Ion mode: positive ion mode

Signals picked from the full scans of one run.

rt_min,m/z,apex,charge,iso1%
11.28,115.968,2.2e1,-,-
11.28,600.183,1.1e1,-,-
11.28,100.017,1.0e1,-,-
11.29,561.181,2.4e1,-,-
11.29,112.519,1.8e1,-,-
11.29,213.892,9.1e0,-,-
11.29,102.127,5.1e0,-,-
11.30,169.982,1.2e1,-,-
11.31,111.521,3.4e1,-,-
11.31,243.889,1.4e1,-,-
11.31,489.261,2.1e1,-,-
11.31,130.007,8.1e0,-,-
11.32,636.205,8.1e0,-,-
11.32,101.509,5.1e0,-,-
11.34,111.981,1.3e1,-,-
11.34,229.055,1.2e1,-,-
11.35,113.015,2.0e1,-,-
11.35,469.124,1.0e1,-,-
11.35,302.915,3.0e0,-,-
11.36,158.004,1.3e1,-,-
11.36,622.285,4.1e0,-,-
11.37,182.975,3.0e1,-,-
11.37,560.191,1.5e1,-,-
11.37,112.968,1.1e1,-,-
11.38,126.967,7.4e0,-,-
11.39,637.200,1.6e1,-,-
11.39,288.636,1.5e1,-,-
11.41,143.965,3.1e1,-,-
11.41,100.009,1.0e1,-,-
11.42,452.239,2.6e1,-,-
11.42,281.091,5.2e0,-,-
11.42,140.954,7.4e0,-,-
11.43,184.989,3.4e1,-,-
11.43,138.981,8.1e0,-,-
11.43,142.996,8.1e0,-,-
11.44,633.207,2.4e1,-,-
11.44,247.069,5.1e0,-,-
11.45,274.869,1.1e1,-,-
11.45,124.956,8.1e0,-,-
11.46,633.197,2.1e1,-,-
11.46,158.008,1.2e1,-,-
11.46,469.125,9.1e0,-,-
11.46,160.978,5.1e0,-,-
11.47,111.524,2.9e1,-,-
11.47,635.196,2.1e1,-,-
11.47,334.261,1.2e1,-,-
11.47,335.166,7.1e0,-,-
11.47,126.957,5.1e0,-,-
11.47,110.972,4.1e0,-,-
11.47,143.960,2.9e1,-,-
11.47,619.272,1.3e1,-,-
11.48,537.303,3.4e1,-,-
11.49,532.355,1.8e1,-,-
11.49,560.180,1.1e1,-,-
11.50,163.992,8.1e0,-,-
11.50,114.017,6.5e0,-,-
11.51,111.983,1.7e1,-,-
11.52,158.003,1.2e1,-,-
11.53,488.249,2.5e1,-,-
11.53,497.308,1.0e1,-,-
11.53,156.983,1.5e1,-,-
11.53,101.074,1.0e1,-,-
11.54,241.886,3.4e1,-,-
11.54,597.297,1.5e1,-,-
11.54,165.988,1.5e1,-,-
11.56,115.967,3.2e1,-,-
11.56,558.170,1.9e1,-,-
11.56,287.633,1.2e1,-,-
11.56,117.964,7.1e0,-,-
11.56,144.984,6.3e0,-,-
11.56,109.525,6.1e0,-,-
11.57,101.069,1.4e1,-,-
11.57,169.983,1.2e1,-,-
11.57,243.216,5.1e0,-,-
11.57,109.027,3.4e0,-,-
11.58,130.973,3.0e1,-,-
11.58,130.007,4.1e0,-,-
11.59,527.241,1.1e1,-,-
11.60,130.969,3.3e1,-,-
11.60,505.261,2.2e1,-,-
11.60,140.998,2.1e1,-,-
11.60,125.967,1.1e1,-,-
11.61,159.966,1.3e1,-,-
11.61,284.913,1.2e1,-,-
11.61,114.974,9.1e0,-,-
11.62,337.280,1.8e1,-,-
11.62,110.521,9.1e0,-,-
11.63,138.984,1.1e1,-,-
11.64,145.956,1.7e1,-,-
11.64,577.239,3.0e0,-,-
11.64,580.280,1.0e1,-,-
11.64,619.268,9.1e0,-,-
11.66,274.860,7.1e0,-,-
11.67,489.263,2.2e1,-,-
11.67,130.009,5.1e0,-,-
11.68,490.255,1.2e1,-,-
11.68,242.890,1.1e1,-,-
11.68,172.001,7.1e0,-,-
11.69,507.271,2.1e1,-,-
11.69,201.006,9.1e0,-,-
11.69,125.977,8.6e0,-,-
11.69,243.884,2.3e1,-,-
11.69,100.009,1.1e1,-,-
11.69,101.011,9.1e0,-,-
11.69,114.975,8.1e0,-,-
11.70,115.968,2.4e1,-,-
11.70,185.986,6.1e0,-,-
11.70,287.125,4.1e0,-,-
11.71,143.963,3.5e1,-,-
11.72,335.268,3.3e1,-,-
11.72,259.902,6.1e0,-,-
11.74,538.299,7.1e0,-,-
11.74,110.525,6.1e0,-,-
11.75,280.242,7.1e0,-,-
11.75,160.979,5.3e0,-,-
11.75,109.022,4.1e0,-,-
11.76,112.518,2.5e1,-,-
11.76,112.963,1.4e1,-,-
11.76,130.007,7.1e0,-,-
11.76,139.021,6.1e0,-,-
11.76,146.983,4.1e0,-,-
11.77,101.073,8.1e0,-,-
11.77,102.033,4.3e0,-,-
11.77,165.068,2.0e0,-,-
11.78,522.293,2.7e1,-,-
11.78,101.070,8.1e0,-,-
11.78,559.141,3.0e0,-,-
11.79,537.319,1.4e1,-,-
11.79,167.988,7.1e0,-,-
11.79,149.995,5.1e0,-,-
11.80,165.987,1.6e1,-,-
11.80,100.012,1.5e1,-,-
11.80,158.003,1.3e1,-,-
11.80,138.991,1.2e1,-,-
11.80,112.192,2.0e0,-,-
11.82,140.956,1.3e1,-,-
11.83,130.005,5.1e0,-,-
11.83,114.972,5.1e0,-,-
11.83,124.954,4.1e0,-,-
11.83,102.011,3.9e0,-,-
11.84,115.966,2.8e1,-,-
11.84,111.974,1.3e1,-,-
11.85,137.973,1.2e1,-,-
11.85,142.992,1.2e1,-,-
11.85,639.177,3.0e0,-,-
11.86,140.999,2.8e1,-,-
11.86,528.421,1.7e1,1,24
11.86,139.022,4.1e0,-,-
11.86,619.268,4.1e0,-,-
11.86,335.269,3.3e1,-,-
11.86,154.992,2.2e1,-,-
11.86,149.954,6.1e0,-,-
11.87,182.978,3.3e1,-,-
11.87,142.961,6.3e0,-,-
11.88,108.964,4.1e0,-,-
11.89,100.961,6.1e0,-,-
11.91,223.989,1.5e1,-,-
11.91,533.379,1.2e1,-,-
11.91,182.992,2.5e1,-,-
11.91,528.411,2.2e1,-,-
11.92,291.253,2.4e1,-,-
11.92,101.067,8.1e0,-,-
11.92,151.987,5.1e0,-,-
11.92,651.223,4.1e0,-,-
11.93,125.968,1.1e1,-,-
11.93,814.024,3.0e0,-,-
11.94,410.352,3.6e1,-,-
11.94,224.993,7.0e0,-,-
11.94,530.396,4.1e0,-,-
11.95,441.360,1.5e1,-,-
11.95,110.522,7.1e0,-,-
11.95,193.009,2.0e0,-,-
11.96,114.015,9.8e0,-,-
11.97,138.989,7.5e0,-,-
11.97,102.004,2.0e0,-,-
11.97,142.995,1.1e1,-,-
11.97,163.990,9.0e0,-,-
11.98,579.294,2.4e1,-,-
11.98,533.368,6.1e0,-,-
11.98,360.827,5.1e0,-,-
11.99,455.330,1.6e1,-,-
11.99,144.976,9.1e0,-,-
11.99,101.007,7.1e0,-,-
11.99,116.976,3.0e0,-,-
11.99,143.039,2.0e0,-,-
12.00,128.953,3.0e1,-,-
12.00,112.519,2.9e1,-,-
12.01,140.994,2.9e1,-,-
12.01,100.014,1.3e1,-,-
12.01,149.023,5.5e0,-,-
12.02,402.295,1.5e1,-,-
12.02,437.342,8.1e0,-,-
12.03,291.257,1.6e1,-,-
12.03,102.090,1.0e1,-,-
12.03,101.013,8.1e0,-,-
12.04,469.135,3.0e0,-,-
12.06,379.316,2.6e1,-,-
12.06,101.507,9.1e0,-,-
12.06,102.129,5.1e0,-,-
12.07,115.966,3.5e1,-,-
